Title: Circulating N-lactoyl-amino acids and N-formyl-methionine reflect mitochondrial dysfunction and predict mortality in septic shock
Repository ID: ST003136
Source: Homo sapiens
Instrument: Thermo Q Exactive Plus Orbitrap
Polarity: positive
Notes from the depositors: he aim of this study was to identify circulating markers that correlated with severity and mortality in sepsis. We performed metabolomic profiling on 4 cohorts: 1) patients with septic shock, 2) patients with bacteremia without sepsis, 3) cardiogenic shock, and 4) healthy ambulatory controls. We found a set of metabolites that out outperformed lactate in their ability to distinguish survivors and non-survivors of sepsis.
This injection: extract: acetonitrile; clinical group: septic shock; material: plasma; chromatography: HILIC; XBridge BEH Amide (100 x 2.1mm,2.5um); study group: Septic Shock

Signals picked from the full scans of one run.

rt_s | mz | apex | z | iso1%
132 | 217.097 | 8.9e5 | 1 | 14
132 | 340.248 | 8.9e5 | - | -
132 | 546.355 | 8.2e5 | 1 | 31
132 | 104.071 | 7.8e5 | - | -
132 | 384.079 | 6.6e5 | - | -
132 | 430.064 | 5.8e5 | - | -
132 | 220.060 | 4.2e5 | 1 | 13
132 | 480.345 | 3.2e5 | - | -
132 | 570.356 | 2.8e5 | - | -
132 | 153.059 | 2.0e5 | - | -
132 | 496.310 | 2.0e5 | - | -
132 | 511.359 | 1.4e5 | - | -
132 | 548.372 | 1.4e5 | - | -
132 | 550.387 | 1.3e5 | - | -
132 | 509.379 | 1.2e5 | - | -
132 | 153.057 | 1.0e5 | - | -
132 | 105.070 | 1.0e5 | - | -
132 | 991.671 | 8.9e4 | - | -
132 | 147.055 | 8.8e4 | - | -
132 | 374.208 | 7.8e4 | - | -
132 | 562.327 | 7.6e4 | - | -
132 | 141.066 | 6.6e4 | - | -
132 | 394.134 | 6.6e4 | - | -
132 | 529.312 | 6.5e4 | - | -
132 | 230.140 | 6.5e4 | - | -
132 | 536.371 | 6.1e4 | - | -
132 | 124.083 | 6.1e4 | - | -
132 | 659.290 | 6.0e4 | - | -
132 | 392.091 | 5.9e4 | - | -
132 | 123.047 | 5.7e4 | - | -
133 | 95.024 | 1.2e6 | - | -
133 | 167.074 | 3.7e5 | - | -
133 | 194.104 | 2.6e5 | - | -
133 | 438.298 | 1.1e5 | - | -
133 | 367.267 | 9.2e4 | - | -
133 | 337.176 | 7.6e4 | - | -
133 | 540.261 | 7.6e4 | - | -
133 | 331.267 | 7.5e4 | - | -
133 | 582.423 | 6.7e4 | - | -
133 | 303.218 | 6.5e4 | - | -
133 | 444.369 | 5.7e4 | - | -
133 | 211.108 | 5.5e4 | - | -
133 | 464.313 | 5.2e4 | - | -
134 | 164.074 | 1.1e5 | - | -
134 | 195.149 | 7.4e4 | - | -
134 | 222.113 | 5.4e4 | - | -
135 | 373.205 | 5.2e5 | - | -
135 | 341.252 | 1.7e5 | - | -
135 | 522.396 | 7.5e4 | - | -
135 | 176.058 | 7.3e4 | - | -
135 | 194.092 | 7.0e4 | - | -
136 | 130.159 | 5.8e5 | 1 | 10
136 | 471.197 | 4.3e5 | 1 | 24
136 | 170.100 | 3.9e5 | - | -
136 | 153.061 | 2.6e5 | - | -
136 | 230.175 | 2.3e5 | - | -
136 | 496.302 | 2.1e5 | - | -
136 | 528.310 | 1.5e5 | - | -
136 | 658.287 | 1.4e5 | - | -
136 | 153.074 | 9.9e4 | - | -
136 | 153.129 | 7.8e4 | - | -
136 | 153.002 | 7.2e4 | - | -
136 | 96.027 | 7.2e4 | - | -
136 | 544.382 | 6.1e4 | - | -
137 | 365.255 | 6.4e5 | 1 | 18
137 | 510.355 | 4.9e5 | - | -
137 | 508.376 | 4.1e5 | - | -
137 | 154.063 | 3.1e5 | - | -
137 | 130.086 | 2.8e5 | - | -
137 | 329.183 | 2.2e5 | 1 | 28
137 | 194.066 | 2.1e5 | - | -
137 | 127.087 | 1.7e5 | - | -
137 | 486.123 | 1.5e5 | - | -
137 | 123.092 | 1.4e5 | - | -
137 | 318.255 | 1.4e5 | - | -
137 | 486.197 | 1.4e5 | - | -
137 | 372.174 | 1.2e5 | - | -
137 | 483.989 | 1.2e5 | - | -
137 | 560.312 | 1.2e5 | 1 | 38
137 | 580.409 | 1.2e5 | - | -
137 | 85.028 | 1.1e5 | - | -
137 | 555.396 | 9.5e4 | - | -
137 | 478.328 | 9.1e4 | - | -
137 | 510.393 | 9.0e4 | 1 | 34
137 | 122.096 | 7.7e4 | - | -
137 | 598.291 | 7.3e4 | - | -
137 | 490.981 | 6.7e4 | - | -
137 | 485.984 | 6.3e4 | - | -
137 | 360.091 | 6.0e4 | - | -
137 | 462.202 | 5.7e4 | - | -
137 | 92.049 | 5.6e4 | - | -
139 | 494.324 | 1.1e6 | - | -
139 | 177.066 | 1.1e6 | 1 | 11
139 | 542.322 | 8.3e5 | 1 | 26
139 | 80.050 | 5.0e5 | 1 | 7
139 | 468.308 | 4.2e5 | - | -
139 | 503.296 | 4.0e5 | - | -
139 | 212.164 | 2.3e5 | - | -
139 | 483.328 | 2.2e5 | - | -
139 | 450.051 | 1.8e5 | - | -
